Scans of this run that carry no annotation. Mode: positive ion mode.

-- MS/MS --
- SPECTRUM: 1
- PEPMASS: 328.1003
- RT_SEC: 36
Product m/z  rel. int. %
328.100  100.0
311.841  8.4
310.095  8.7
306.043  9.4
285.047  8.1
269.073  8.7
268.078  8.7
213.128  19.1
200.994  8.4
187.067  9.7
172.003  9.7
167.058  9.1
163.028  8.1
110.068  10.7

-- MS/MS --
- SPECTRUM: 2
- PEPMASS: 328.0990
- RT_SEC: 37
Product m/z  rel. int. %
328.104  100.0
322.397  15.5
281.180  8.7
271.228  10.6
265.972  10.3
259.076  9.7
243.889  13.5
238.123  14.8
200.010  9.0
181.054  13.2
166.054  9.0
165.000  8.7
142.038  8.7
110.070  9.4

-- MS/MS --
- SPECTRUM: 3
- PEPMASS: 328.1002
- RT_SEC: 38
Product m/z  rel. int. %
328.100  100.0
302.059  12.0
286.983  9.0
270.986  9.4
269.122  10.7
268.077  38.5
236.800  9.0
193.144  11.7
191.028  8.7
190.014  9.4
186.028  11.4
167.085  10.7
138.050  10.7
133.084  8.4

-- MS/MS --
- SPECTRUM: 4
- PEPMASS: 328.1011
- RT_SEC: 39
Product m/z  rel. int. %
328.101  100.0
320.386  5.6
273.179  5.1
268.077  12.6
265.151  5.8
257.808  8.8
209.972  5.3
195.877  5.4
194.954  5.4
185.052  7.2
184.005  5.6
154.939  6.5
151.114  6.3
137.068  5.3

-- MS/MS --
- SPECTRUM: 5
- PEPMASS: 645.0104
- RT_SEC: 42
Product m/z  rel. int. %
645.013  100.0
540.870  36.3
522.687  30.1
501.865  31.0
485.038  52.2
479.940  28.3
425.465  25.7
337.109  78.8
328.094  37.2
328.065  30.1
326.894  31.0
318.112  26.5
251.971  28.3
197.984  23.9

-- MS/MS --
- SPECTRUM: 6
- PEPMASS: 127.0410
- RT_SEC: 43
Product m/z  rel. int. %
127.039  100.0
120.978  3.5
113.061  3.8
113.016  4.3
109.028  10.8
105.022  6.6
102.949  3.4
98.983  5.6
88.022  3.7
84.958  14.8
82.017  5.5
81.068  3.7
79.016  4.6

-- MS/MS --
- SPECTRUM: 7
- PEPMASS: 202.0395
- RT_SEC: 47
Product m/z  rel. int. %
202.039  28.3
193.017  12.6
191.051  11.6
189.050  24.5
180.044  38.1
155.975  13.8
138.026  100.0
129.110  12.3
129.020  12.0
125.030  11.6
121.066  34.0
119.050  17.9
115.974  11.6
115.027  18.9

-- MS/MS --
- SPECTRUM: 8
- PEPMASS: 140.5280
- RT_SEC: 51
Product m/z  rel. int. %
138.027  100.0
137.952  11.5
130.007  8.9
129.021  38.6
127.035  8.9
125.037  7.3
124.029  18.9
120.013  7.1
119.015  9.4
115.977  14.2
113.963  23.4
105.034  8.7
97.967  17.3
97.013  7.1

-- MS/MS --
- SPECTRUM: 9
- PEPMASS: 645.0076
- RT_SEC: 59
Product m/z  rel. int. %
645.017  100.0
608.036  35.6
582.168  45.2
581.189  53.4
574.878  35.6
561.315  38.4
556.574  35.6
555.914  46.6
475.265  45.2
471.960  69.9
452.368  34.3
415.280  83.6
270.989  39.7
185.042  38.4

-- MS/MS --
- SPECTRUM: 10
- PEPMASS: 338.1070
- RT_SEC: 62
Product m/z  rel. int. %
338.106  100.0
332.223  11.4
280.971  10.3
268.959  10.0
267.916  12.5
254.937  10.7
251.049  11.4
250.856  11.4
220.887  11.8
218.990  12.2
177.005  11.1
161.012  11.8
159.082  10.3
130.066  46.9

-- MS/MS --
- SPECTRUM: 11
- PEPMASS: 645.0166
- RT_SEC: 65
Product m/z  rel. int. %
645.013  100.0
559.149  60.0
526.082  37.6
517.443  37.6
500.876  32.9
498.340  41.2
450.022  48.2
438.227  40.0
425.909  35.3
417.914  38.8
339.221  32.9
270.046  43.5
207.980  56.5
190.055  35.3

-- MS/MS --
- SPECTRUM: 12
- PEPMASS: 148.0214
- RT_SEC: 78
Product m/z  rel. int. %
148.024  76.9
146.040  46.1
144.025  50.0
142.023  34.6
137.015  65.4
130.087  40.4
130.009  32.7
105.029  100.0
101.021  44.2
96.999  42.3
84.046  30.8

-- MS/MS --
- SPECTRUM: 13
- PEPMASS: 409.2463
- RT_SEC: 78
Product m/z  rel. int. %
409.246  100.0
377.251  15.5
372.992  9.9
365.096  10.2
363.125  9.9
341.232  19.9
339.224  16.1
313.200  18.0
312.199  25.1
253.233  13.7
216.127  9.6
215.138  38.5
195.115  16.5
126.063  10.6

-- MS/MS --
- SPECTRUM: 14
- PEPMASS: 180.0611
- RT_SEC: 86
Product m/z  rel. int. %
180.063  6.0
173.047  6.0
163.153  7.1
161.049  10.2
158.963  7.1
157.975  6.0
152.072  6.2
143.977  8.8
140.946  5.4
137.060  13.6
133.951  6.5
131.972  10.8
124.022  5.7
105.033  100.0

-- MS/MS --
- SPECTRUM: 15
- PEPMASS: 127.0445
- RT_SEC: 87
Product m/z  rel. int. %
124.032  6.2
120.943  7.3
116.967  5.3
110.059  6.2
109.028  5.0
109.012  7.3
103.972  6.9
102.969  25.5
101.926  8.3
98.983  6.2
86.963  6.0
85.964  6.0
84.959  100.0
84.044  10.3

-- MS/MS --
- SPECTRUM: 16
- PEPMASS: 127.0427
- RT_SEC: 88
Product m/z  rel. int. %
127.040  100.0
108.036  5.0
102.970  5.0
84.959  44.6
84.042  5.6
81.051  4.6

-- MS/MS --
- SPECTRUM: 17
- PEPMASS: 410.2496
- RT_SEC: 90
Product m/z  rel. int. %
410.249  100.0
388.900  22.2
363.197  23.5
339.210  22.2
313.208  31.5
312.198  46.9
309.998  21.0
256.154  27.2
235.120  21.6
215.139  59.9
213.131  21.0
195.112  22.8
177.066  30.3
98.059  42.6

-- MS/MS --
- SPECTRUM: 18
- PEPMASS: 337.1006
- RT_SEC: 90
Product m/z  rel. int. %
337.105  100.0
325.685  2.2
307.017  2.0
303.018  2.0
281.947  1.8
273.000  1.8
249.067  1.8
207.074  2.2
176.066  2.4
164.987  1.8
163.152  2.5
133.052  2.0
130.063  10.3
129.039  1.8

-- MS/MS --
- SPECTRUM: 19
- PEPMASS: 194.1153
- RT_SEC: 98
Product m/z  rel. int. %
194.119  100.0
183.042  4.9
174.985  4.9
171.954  5.4
170.980  7.4
170.963  7.9
167.974  6.9
165.137  9.8
152.976  4.9
148.990  6.1
135.045  10.8
130.998  4.2
116.969  5.9
95.048  6.9

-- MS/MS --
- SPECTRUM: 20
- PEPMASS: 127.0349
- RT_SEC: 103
Product m/z  rel. int. %
127.037  100.0
120.979  6.9
112.961  5.0
110.061  4.4
102.973  11.3
99.080  5.2
99.046  6.1
98.985  7.4
84.956  13.2
83.083  5.0

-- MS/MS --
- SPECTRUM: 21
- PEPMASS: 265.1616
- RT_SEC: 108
Product m/z  rel. int. %
255.954  4.3
248.125  7.9
215.081  5.1
178.062  10.4
177.054  100.0
166.083  7.9
145.029  28.9
131.006  4.4
122.055  5.1
121.085  7.4
116.076  6.0

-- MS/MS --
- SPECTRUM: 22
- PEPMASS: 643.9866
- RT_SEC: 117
Product m/z  rel. int. %
641.523  73.1
608.725  70.7
526.436  82.9
509.152  68.3
452.999  68.3
437.809  100.0
437.083  78.0
432.887  68.3
409.263  92.7
362.440  73.1
288.996  78.0
241.043  87.8
201.007  65.9
123.045  100.0

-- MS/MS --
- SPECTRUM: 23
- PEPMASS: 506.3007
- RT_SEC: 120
Product m/z  rel. int. %
506.296  100.0
492.416  12.0
420.873  10.6
409.246  11.2
374.704  9.3
370.301  10.1
355.924  9.3
344.051  10.1
312.193  48.4
243.944  10.1
216.146  11.4
215.139  34.0
195.117  13.3
167.117  12.5

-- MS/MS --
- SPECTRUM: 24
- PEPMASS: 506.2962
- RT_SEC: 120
Product m/z  rel. int. %
506.299  100.0
485.148  7.3
462.490  7.8
461.000  7.8
453.466  7.3
409.243  25.7
402.867  8.2
312.193  28.7
261.212  8.9
216.144  9.6
215.137  11.8
195.120  8.0
186.078  7.1
151.119  9.4

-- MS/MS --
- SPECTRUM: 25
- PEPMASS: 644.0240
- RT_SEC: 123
Product m/z  rel. int. %
644.016  100.0
571.949  9.3
486.099  9.9
476.776  11.2
462.539  16.3
412.918  11.5
399.076  11.8
395.041  9.9
393.963  11.8
318.124  12.1
284.086  10.5
235.076  8.9
204.087  11.8
83.025  10.2

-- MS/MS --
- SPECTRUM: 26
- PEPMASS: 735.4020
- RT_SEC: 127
Product m/z  rel. int. %
735.408  100.0
646.012  10.3
571.520  10.3
525.551  10.1
485.589  12.6
421.386  11.2
371.192  35.2
274.135  14.0
267.115  11.2
266.154  18.4
205.086  15.9
204.084  10.9
169.095  19.0
126.056  19.3

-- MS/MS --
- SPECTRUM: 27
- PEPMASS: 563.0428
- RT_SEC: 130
Product m/z  rel. int. %
464.006  7.8
440.195  10.4
439.190  10.1
428.719  8.8
362.394  7.8
337.104  10.8
311.022  9.9
295.012  9.7
294.013  8.5
293.015  100.0
237.031  12.2
213.001  8.1
165.024  8.1
164.984  9.7

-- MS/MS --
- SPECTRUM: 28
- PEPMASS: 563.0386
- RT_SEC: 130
Product m/z  rel. int. %
514.158  5.4
474.993  4.6
471.056  4.6
463.982  6.1
396.106  5.1
315.085  7.8
313.027  5.8
311.031  9.3
295.011  6.3
294.017  13.0
293.013  100.0
275.030  4.8
192.014  5.5
156.011  10.5

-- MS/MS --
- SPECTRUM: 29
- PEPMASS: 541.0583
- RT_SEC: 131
Product m/z  rel. int. %
520.049  5.6
492.118  5.4
486.938  5.1
465.559  5.4
460.075  5.6
454.532  7.1
403.135  5.1
401.170  5.6
273.022  8.8
272.033  24.1
271.033  100.0
211.946  4.9
156.011  46.6
138.058  6.4

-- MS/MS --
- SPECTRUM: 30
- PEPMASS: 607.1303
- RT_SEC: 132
Product m/z  rel. int. %
534.294  8.7
386.218  9.1
338.107  17.5
337.104  100.0
337.043  6.5
311.186  6.9
298.034  6.9
293.013  12.5
280.981  7.1
221.076  6.5
209.157  6.5
204.083  7.3
156.015  12.1
151.034  7.1

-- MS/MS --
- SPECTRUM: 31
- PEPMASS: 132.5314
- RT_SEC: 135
Product m/z  rel. int. %
130.028  100.0
122.019  24.0
121.021  24.5
117.011  7.0
116.030  14.0
108.032  7.0
107.025  16.7
104.007  5.1
99.000  6.7
86.092  11.1

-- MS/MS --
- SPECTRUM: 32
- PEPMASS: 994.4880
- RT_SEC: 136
Product m/z  rel. int. %
994.485  100.0
817.228  12.2
682.326  10.5
681.331  17.8
677.749  10.0
608.350  14.9
607.347  11.0
467.228  10.2
371.190  17.3
353.151  12.2
314.171  71.7
294.178  10.0
217.121  18.8
126.053  10.7

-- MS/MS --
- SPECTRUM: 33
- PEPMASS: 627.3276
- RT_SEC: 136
Product m/z  rel. int. %
625.030  15.8
624.033  100.0
577.248  8.9
542.709  8.4
525.019  8.4
498.293  7.9
497.049  8.4
457.992  11.2
438.961  9.3
363.102  8.9
331.968  7.9
327.125  7.9
241.131  7.9
75.047  8.4

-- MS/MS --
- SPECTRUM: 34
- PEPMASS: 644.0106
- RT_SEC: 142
Product m/z  rel. int. %
644.006  100.0
584.202  13.6
581.787  10.3
567.534  10.9
540.239  13.0
521.692  15.5
517.595  13.3
490.918  14.6
451.936  10.6
447.019  14.8
425.374  12.1
371.971  10.6
252.962  13.9
204.087  21.5

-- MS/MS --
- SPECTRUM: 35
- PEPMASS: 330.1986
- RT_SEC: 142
Product m/z  rel. int. %
287.202  14.6
265.268  13.9
251.147  32.6
223.158  30.7
223.132  50.3
215.140  16.5
209.134  46.2
209.110  12.7
207.120  17.7
199.142  13.0
149.058  38.3
124.085  18.0
110.071  100.0
83.059  19.6

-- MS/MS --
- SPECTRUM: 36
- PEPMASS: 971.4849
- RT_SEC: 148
Product m/z  rel. int. %
971.497  16.7
964.029  11.1
931.499  10.8
851.903  9.9
753.248  12.3
752.647  10.2
709.906  14.6
678.303  9.6
528.251  10.8
515.255  12.3
343.168  11.1
342.166  100.0
245.119  27.5
245.092  21.4

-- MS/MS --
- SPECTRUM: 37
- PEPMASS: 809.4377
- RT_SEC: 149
Product m/z  rel. int. %
809.442  100.0
658.123  10.9
581.337  17.0
493.282  15.3
383.231  27.7
380.123  11.2
339.035  15.3
269.967  11.5
215.140  59.7
204.085  19.6
199.110  22.5
181.097  10.9
171.108  28.0
138.057  16.4

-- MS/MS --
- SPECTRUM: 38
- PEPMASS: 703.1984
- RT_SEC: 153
Product m/z  rel. int. %
703.195  37.2
667.178  10.8
644.008  17.3
500.081  4.9
443.122  4.5
419.156  4.2
352.098  14.3
334.093  26.0
208.057  4.9
205.094  4.2
204.085  10.3
190.050  25.4
163.055  6.4
162.056  100.0

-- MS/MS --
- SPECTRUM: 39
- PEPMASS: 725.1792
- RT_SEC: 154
Product m/z  rel. int. %
725.185  100.0
664.942  13.3
585.436  11.0
581.163  11.0
579.619  11.3
574.220  11.6
541.582  12.0
480.017  12.6
423.489  12.0
355.008  11.6
204.083  15.3
181.046  13.0
163.061  11.3
162.051  17.9

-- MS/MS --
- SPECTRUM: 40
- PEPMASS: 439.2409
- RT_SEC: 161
Product m/z  rel. int. %
439.243  52.9
422.163  9.0
323.091  7.4
293.203  13.1
292.202  100.0
291.065  9.8
275.176  29.2
221.131  10.4
205.107  5.2
204.103  76.6
201.057  7.1
148.047  12.2
147.044  76.2
119.050  13.4

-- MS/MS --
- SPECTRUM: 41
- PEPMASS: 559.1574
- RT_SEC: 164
Product m/z  rel. int. %
559.158  23.1
352.105  26.4
335.098  11.7
334.092  41.0
316.083  5.9
209.063  11.5
208.061  32.3
190.051  43.5
163.058  9.9
162.054  100.0
147.060  4.6
144.046  5.8
118.086  4.9
109.029  4.8

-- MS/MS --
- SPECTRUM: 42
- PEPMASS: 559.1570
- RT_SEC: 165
Product m/z  rel. int. %
559.164  14.1
556.268  4.9
451.897  5.4
353.106  7.3
352.103  32.4
335.099  5.2
334.093  39.7
316.081  7.0
208.062  45.7
190.051  33.4
163.057  17.1
162.055  100.0
144.046  6.7
126.055  6.0

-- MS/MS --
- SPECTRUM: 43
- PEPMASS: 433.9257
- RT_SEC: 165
Product m/z  rel. int. %
292.201  33.2
275.175  9.7
221.126  5.1
211.150  4.9
204.103  47.5
183.152  6.6
156.078  5.9
147.044  100.0
119.050  16.2

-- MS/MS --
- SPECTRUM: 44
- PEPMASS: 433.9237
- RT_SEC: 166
Product m/z  rel. int. %
292.202  36.9
275.176  15.9
274.192  4.6
221.128  8.0
204.103  54.2
203.120  5.4
147.044  100.0
119.049  8.0

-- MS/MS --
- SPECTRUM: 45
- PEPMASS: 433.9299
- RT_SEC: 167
Product m/z  rel. int. %
292.202  35.6
275.175  13.3
274.190  5.7
221.128  5.9
204.102  55.1
203.117  5.4
147.044  100.0
119.048  11.7

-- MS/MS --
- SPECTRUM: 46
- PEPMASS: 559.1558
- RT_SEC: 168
Product m/z  rel. int. %
559.151  13.6
557.132  4.2
468.199  4.3
352.093  11.6
334.095  24.0
316.078  9.4
209.068  9.4
208.060  43.8
190.049  39.8
163.058  7.1
162.056  100.0
127.040  5.3
118.086  4.3

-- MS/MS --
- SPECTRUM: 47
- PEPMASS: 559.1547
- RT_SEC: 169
Product m/z  rel. int. %
559.153  14.1
557.262  6.9
556.125  9.9
395.221  6.6
352.105  32.3
335.092  7.9
334.090  36.0
316.086  12.6
208.062  34.3
191.054  11.2
190.052  42.2
163.053  15.4
162.056  100.0
144.044  7.6

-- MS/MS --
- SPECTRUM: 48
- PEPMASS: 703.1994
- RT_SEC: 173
Product m/z  rel. int. %
703.199  38.6
656.320  6.0
654.632  8.0
644.014  14.4
352.103  13.7
334.089  14.4
316.080  7.5
208.059  24.5
191.059  11.2
190.049  46.2
171.005  8.2
163.057  17.4
162.056  100.0
146.055  8.2

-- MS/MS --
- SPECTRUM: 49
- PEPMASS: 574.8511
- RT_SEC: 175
Product m/z  rel. int. %
574.850  100.0
554.946  9.4
530.312  19.0
518.810  13.3
470.285  13.0
467.760  9.1
410.248  8.9
409.244  26.3
402.149  10.1
337.102  9.9
284.124  10.3
270.040  11.1
215.141  21.4
211.136  10.1

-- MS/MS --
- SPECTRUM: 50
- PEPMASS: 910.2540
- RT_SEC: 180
Product m/z  rel. int. %
910.251  14.2
794.839  12.5
668.111  12.2
667.177  14.6
663.366  12.2
560.151  18.8
559.157  21.2
368.198  12.8
334.089  18.1
316.085  29.2
274.141  16.0
217.111  22.2
190.052  41.3
162.055  100.0

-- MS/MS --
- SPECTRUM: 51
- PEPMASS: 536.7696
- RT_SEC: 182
Product m/z  rel. int. %
529.269  6.7
528.771  29.4
528.268  67.8
527.766  100.0
414.334  6.0
366.704  4.1
290.254  4.1
163.059  4.3

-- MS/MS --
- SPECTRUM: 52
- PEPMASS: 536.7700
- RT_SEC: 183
Product m/z  rel. int. %
530.299  6.4
528.765  26.7
528.265  68.9
527.764  100.0
455.854  4.9
453.974  4.9
422.968  5.2
414.341  6.0
363.039  4.9
354.056  5.5
352.084  4.8
331.199  4.8
299.067  5.7
187.107  5.2

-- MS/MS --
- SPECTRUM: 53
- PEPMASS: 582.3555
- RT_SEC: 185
Product m/z  rel. int. %
582.355  100.0
544.320  34.0
475.268  44.0
409.246  55.3
370.218  33.3
313.196  35.5
312.194  37.6
215.136  68.1
211.145  60.3
207.066  40.4
183.151  89.4
177.058  46.8
169.134  33.3
126.058  36.2

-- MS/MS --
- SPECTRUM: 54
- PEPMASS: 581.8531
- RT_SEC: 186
Product m/z  rel. int. %
581.859  100.0
544.340  10.2
528.295  9.4
477.286  9.4
476.721  8.0
474.785  7.4
453.102  7.2
409.247  19.8
403.246  7.8
313.193  7.4
312.197  16.3
215.143  18.7
211.141  34.4
183.147  18.7

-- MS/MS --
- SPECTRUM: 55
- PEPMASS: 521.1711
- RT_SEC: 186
Product m/z  rel. int. %
521.164  26.2
441.198  6.5
345.107  10.2
301.156  6.5
271.058  5.5
178.062  10.9
177.055  100.0
149.058  5.8
145.028  23.0
117.034  4.9

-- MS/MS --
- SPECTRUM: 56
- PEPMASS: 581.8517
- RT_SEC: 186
Product m/z  rel. int. %
581.855  100.0
545.326  8.1
525.819  11.6
525.309  21.2
447.270  9.6
431.244  9.9
409.244  17.7
369.733  8.3
312.190  15.3
294.174  9.9
215.140  21.2
211.145  27.3
195.114  10.9
183.151  19.7

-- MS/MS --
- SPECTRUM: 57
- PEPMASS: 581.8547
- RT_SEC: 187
Product m/z  rel. int. %
581.857  100.0
579.333  6.9
544.326  8.2
516.331  6.0
476.785  7.9
474.791  11.1
426.259  6.1
409.252  11.9
391.239  6.2
312.191  14.5
215.143  12.3
211.145  16.8
183.151  10.5
177.055  7.0

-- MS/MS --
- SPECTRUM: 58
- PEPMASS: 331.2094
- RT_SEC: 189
Product m/z  rel. int. %
331.210  100.0
329.187  9.8
288.981  9.0
278.009  9.3
274.107  11.5
252.041  9.3
237.013  9.0
209.140  8.7
151.009  9.6
150.069  18.3
149.062  22.5
145.053  9.0
139.057  12.6
121.030  10.4

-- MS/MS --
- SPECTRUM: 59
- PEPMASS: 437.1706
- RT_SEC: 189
Product m/z  rel. int. %
435.214  22.5
420.151  53.5
378.757  14.4
378.098  100.0
362.065  12.5
349.067  13.6
319.065  19.9
269.058  11.1
267.140  11.1
227.032  12.2
226.048  12.2
225.003  12.2
155.112  12.2
99.046  11.4

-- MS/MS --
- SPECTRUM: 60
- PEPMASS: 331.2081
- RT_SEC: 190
Product m/z  rel. int. %
331.211  100.0
329.200  35.3
317.065  9.6
285.978  9.3
263.996  8.5
259.909  10.8
255.134  8.5
225.108  8.5
210.884  8.5
195.018  9.0
149.068  14.3
139.127  11.1
137.000  9.9
84.043  8.7

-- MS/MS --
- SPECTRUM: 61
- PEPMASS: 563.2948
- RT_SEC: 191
Product m/z  rel. int. %
557.772  16.7
556.773  25.0
536.759  22.0
536.263  59.3
535.766  100.0
527.263  36.7
526.754  33.7
491.378  17.7
457.711  28.3
457.204  45.3
346.026  16.7
174.053  15.3
162.061  16.3
145.049  23.3

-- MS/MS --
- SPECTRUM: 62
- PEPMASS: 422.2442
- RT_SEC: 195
Product m/z  rel. int. %
422.245  100.0
390.806  13.7
390.106  14.3
331.216  13.4
313.207  12.4
237.029  12.4
218.111  13.0
206.042  12.4
205.124  12.4
188.109  35.2
177.066  11.4
172.147  11.7
147.043  22.2
136.016  11.4

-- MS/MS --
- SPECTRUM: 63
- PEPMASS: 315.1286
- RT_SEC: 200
Product m/z  rel. int. %
304.054  7.1
297.126  9.7
257.028  7.6
253.136  6.7
251.992  6.7
237.002  8.4
233.054  6.5
227.115  7.8
212.997  6.9
210.095  6.7
177.053  14.5
149.060  100.0
116.071  6.5
105.031  9.1

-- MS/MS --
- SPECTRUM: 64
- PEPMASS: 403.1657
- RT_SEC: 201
Product m/z  rel. int. %
403.163  100.0
391.067  5.6
388.017  5.9
379.038  5.6
372.815  6.0
369.189  4.9
338.859  5.0
300.036  7.1
238.034  4.9
221.102  5.5
212.102  5.2
126.052  4.9
126.025  5.0
88.112  5.6

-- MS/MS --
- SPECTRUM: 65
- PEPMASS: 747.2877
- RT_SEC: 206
Product m/z  rel. int. %
735.559  6.3
705.380  6.8
678.034  6.3
621.977  5.3
608.713  7.1
434.180  23.4
433.253  5.0
433.173  100.0
433.128  14.3
358.086  6.0
342.213  5.0
315.166  5.2
204.092  5.0
196.038  5.0

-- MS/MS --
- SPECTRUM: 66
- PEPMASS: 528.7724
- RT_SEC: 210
Product m/z  rel. int. %
528.773  100.0
519.785  7.8
514.134  6.3
490.841  7.4
449.428  6.3
429.723  5.6
422.996  5.8
415.318  6.3
352.882  5.4
248.128  9.1
127.042  7.6
117.032  6.1
110.970  5.4
86.098  5.4

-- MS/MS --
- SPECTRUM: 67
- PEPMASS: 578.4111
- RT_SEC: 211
Product m/z  rel. int. %
578.407  100.0
561.410  6.1
560.392  6.4
540.678  4.3
456.047  3.8
398.366  4.2
392.914  4.1
382.941  3.8
286.825  3.8
256.216  7.3
255.209  4.6
201.018  4.5
186.037  3.9
140.068  7.4

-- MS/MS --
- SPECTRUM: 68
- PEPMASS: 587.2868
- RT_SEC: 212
Product m/z  rel. int. %
587.292  55.7
585.030  11.1
574.763  15.8
510.758  10.1
497.046  11.7
494.540  10.6
465.232  9.5
464.214  12.2
401.129  9.5
390.763  9.8
343.164  100.0
343.025  9.5
323.906  10.9
313.173  9.5

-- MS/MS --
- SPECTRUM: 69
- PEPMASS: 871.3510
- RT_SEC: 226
Product m/z  rel. int. %
871.360  100.0
869.360  13.0
867.398  13.6
787.729  12.6
761.021  11.9
754.226  12.3
657.967  13.6
560.242  11.6
511.510  13.0
463.033  11.6
376.071  12.3
325.105  16.0
316.075  18.8
278.052  13.3

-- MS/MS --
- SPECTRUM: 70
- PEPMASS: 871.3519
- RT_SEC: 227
Product m/z  rel. int. %
871.357  100.0
868.438  14.5
868.382  15.6
742.079  9.0
735.346  9.3
701.660  10.1
569.426  8.4
524.013  10.4
458.966  17.1
444.979  10.7
379.057  13.9
334.101  8.7
177.048  16.2
161.045  8.7

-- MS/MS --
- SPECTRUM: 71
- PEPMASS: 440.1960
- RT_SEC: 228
Product m/z  rel. int. %
335.126  4.6
323.095  11.9
308.066  4.2
281.079  4.8
265.155  12.9
265.048  5.3
263.072  5.0
178.055  13.3
177.055  100.0
146.034  4.2
145.028  27.7
141.949  4.8
117.031  5.0
98.062  5.3

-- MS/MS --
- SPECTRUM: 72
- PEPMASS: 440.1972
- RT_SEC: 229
Product m/z  rel. int. %
438.254  12.6
374.901  8.6
323.084  15.0
300.104  9.0
265.157  8.8
248.044  12.6
223.081  9.0
220.054  7.9
201.059  11.0
178.057  39.6
177.056  100.0
149.062  11.9
145.026  27.3
133.108  8.8

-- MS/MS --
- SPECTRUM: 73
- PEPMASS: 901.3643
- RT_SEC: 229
Product m/z  rel. int. %
901.355  100.0
898.437  6.4
886.337  5.5
857.673  5.6
789.996  5.8
760.618  6.1
609.228  6.7
595.206  7.6
557.616  6.4
437.342  5.6
280.016  5.2
248.145  5.3
207.081  5.6
85.015  5.5

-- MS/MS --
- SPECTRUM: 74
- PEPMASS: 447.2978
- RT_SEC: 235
Product m/z  rel. int. %
447.293  100.0
445.284  5.0
440.136  5.2
392.111  4.9
389.873  5.6
386.227  5.9
384.198  5.5
351.113  5.8
348.844  4.4
345.137  5.3
344.038  4.7
263.079  5.0
239.186  5.0
161.060  5.2

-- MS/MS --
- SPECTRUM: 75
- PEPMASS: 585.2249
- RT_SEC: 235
Product m/z  rel. int. %
507.138  7.3
495.003  5.4
485.898  5.9
464.216  11.1
436.803  7.0
367.157  6.5
358.909  5.3
343.168  100.0
333.908  5.6
263.091  5.4
225.136  5.3
177.061  5.3
147.047  8.4
126.059  5.1

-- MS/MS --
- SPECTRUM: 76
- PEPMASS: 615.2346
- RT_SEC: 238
Product m/z  rel. int. %
615.233  50.7
516.333  11.7
439.191  42.3
424.995  17.8
280.029  12.8
269.033  16.4
246.042  15.4
201.058  11.4
189.168  12.1
185.052  12.8
177.056  100.0
164.956  17.4
145.029  38.9
130.042  11.7

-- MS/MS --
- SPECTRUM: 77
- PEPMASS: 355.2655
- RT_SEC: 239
Product m/z  rel. int. %
355.262  100.0
331.720  8.0
330.150  11.0
284.136  11.9
255.207  12.6
211.143  10.6
188.068  8.7
155.143  13.5
148.123  8.0
147.116  9.2
146.108  8.9
145.099  12.4
140.072  8.0
81.070  19.3

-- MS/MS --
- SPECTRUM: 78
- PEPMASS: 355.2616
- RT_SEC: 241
Product m/z  rel. int. %
324.931  80.6
261.182  79.1
259.166  58.2
250.881  74.6
247.171  100.0
245.147  94.0
213.161  52.3
187.146  53.7
159.117  77.6
154.131  55.2
145.099  89.5
135.112  56.7
119.085  65.7
99.045  70.1

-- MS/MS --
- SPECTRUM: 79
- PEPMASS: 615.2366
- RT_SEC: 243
Product m/z  rel. int. %
615.233  37.2
518.080  8.3
487.010  7.2
440.197  8.6
439.350  7.7
439.189  16.7
368.301  6.6
324.095  6.6
309.266  9.3
190.171  7.0
178.058  12.4
177.056  100.0
173.137  7.5
145.028  18.0

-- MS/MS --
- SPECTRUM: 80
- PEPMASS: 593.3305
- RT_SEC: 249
Product m/z  rel. int. %
593.328  100.0
574.356  15.4
556.154  9.1
538.273  10.7
478.280  9.9
466.829  13.5
411.219  12.1
393.223  12.4
298.139  10.5
291.156  10.2
287.133  9.6
207.023  9.4
177.953  9.4
129.071  9.1

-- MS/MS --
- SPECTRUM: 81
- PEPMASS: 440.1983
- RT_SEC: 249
Product m/z  rel. int. %
417.215  5.7
383.306  5.6
355.156  5.7
339.401  6.5
308.069  19.3
291.210  5.3
251.908  5.6
178.059  7.3
177.054  100.0
163.040  8.4
149.059  11.0
145.029  19.7
98.970  5.0
84.959  6.7

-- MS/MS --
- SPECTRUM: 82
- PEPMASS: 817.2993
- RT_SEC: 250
Product m/z  rel. int. %
817.292  100.0
815.270  11.4
814.338  18.9
813.463  10.5
769.167  10.5
732.500  11.7
622.039  16.2
600.906  11.1
539.573  11.4
430.328  13.8
368.122  10.5
177.053  26.7
148.045  14.7
147.044  34.2

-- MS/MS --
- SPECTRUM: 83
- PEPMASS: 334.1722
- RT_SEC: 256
Product m/z  rel. int. %
334.172  100.0
329.681  35.0
316.667  38.0
314.273  41.0
311.178  50.0
296.105  43.0
291.028  47.0
255.161  95.0
246.155  52.0
237.154  50.0
163.958  35.0
162.106  32.0
149.055  51.0
84.048  33.0

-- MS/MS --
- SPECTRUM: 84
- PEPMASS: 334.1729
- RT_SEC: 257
Product m/z  rel. int. %
308.984  27.7
300.144  36.6
289.925  28.7
280.058  30.7
275.172  27.7
255.164  30.7
246.156  100.0
237.148  48.5
228.143  29.7
209.001  29.7
202.966  31.7
171.115  28.7
156.912  28.7
149.063  80.2

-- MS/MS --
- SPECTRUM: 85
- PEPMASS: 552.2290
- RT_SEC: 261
Product m/z  rel. int. %
531.224  11.1
530.220  17.0
529.213  100.0
512.202  11.9
511.205  56.1
494.183  10.9
493.193  55.6
453.955  9.9
431.252  21.2
429.234  11.6
414.255  11.9
413.236  53.8
395.226  16.1
224.071  8.9

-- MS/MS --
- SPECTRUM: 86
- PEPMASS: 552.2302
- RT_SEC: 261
Product m/z  rel. int. %
547.227  10.0
531.214  8.9
530.223  27.6
529.214  100.0
513.200  9.8
512.204  12.3
511.203  28.5
493.196  19.8
431.249  23.4
414.236  11.5
413.238  37.0
395.228  21.3
269.107  12.3
161.133  9.2

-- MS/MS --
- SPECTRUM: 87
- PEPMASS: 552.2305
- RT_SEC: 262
Product m/z  rel. int. %
552.234  11.6
531.212  14.9
530.216  23.3
529.218  100.0
512.209  8.5
511.202  41.1
493.191  27.2
431.246  19.5
414.241  25.4
413.237  52.1
395.234  23.1
331.196  6.8
251.096  7.7
233.083  6.8

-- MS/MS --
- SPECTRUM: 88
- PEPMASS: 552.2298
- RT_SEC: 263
Product m/z  rel. int. %
531.208  18.9
530.216  37.5
529.215  100.0
511.210  57.7
494.199  9.5
493.199  30.6
432.253  10.8
431.244  54.5
414.234  23.8
413.236  77.6
396.232  11.2
395.223  29.8
367.074  8.9
349.066  9.5

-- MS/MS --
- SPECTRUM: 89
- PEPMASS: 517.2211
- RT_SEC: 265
Product m/z  rel. int. %
517.223  35.7
515.310  8.9
482.740  9.5
480.744  9.8
457.208  10.7
449.717  12.8
337.117  8.9
331.103  10.1
327.188  9.5
260.044  8.9
237.089  11.9
205.097  9.8
162.939  9.2
142.938  100.0

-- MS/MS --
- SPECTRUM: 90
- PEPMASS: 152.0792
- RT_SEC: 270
Product m/z  rel. int. %
152.080  28.7
142.064  15.7
138.068  32.4
134.042  13.4
132.039  13.4
132.026  17.1
129.064  100.0
123.079  12.5
123.064  13.4
117.119  15.3
116.025  15.7
110.035  14.8
108.039  40.3
83.023  13.0

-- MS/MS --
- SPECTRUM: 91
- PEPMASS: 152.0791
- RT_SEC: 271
Product m/z  rel. int. %
152.081  39.2
150.010  15.8
142.062  12.4
141.067  29.7
138.068  100.0
138.027  33.5
137.035  16.7
135.117  13.4
133.060  14.8
129.063  56.0
127.038  17.7
124.057  21.1
118.970  13.4
118.048  12.9

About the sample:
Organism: Homo sapiens
Mass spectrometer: impact
Material: feces
Extract: ethanol-water (9:1)
Clinical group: healthy
Method: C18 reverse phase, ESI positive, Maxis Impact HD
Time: day 2
Study: Malawi Legume Study
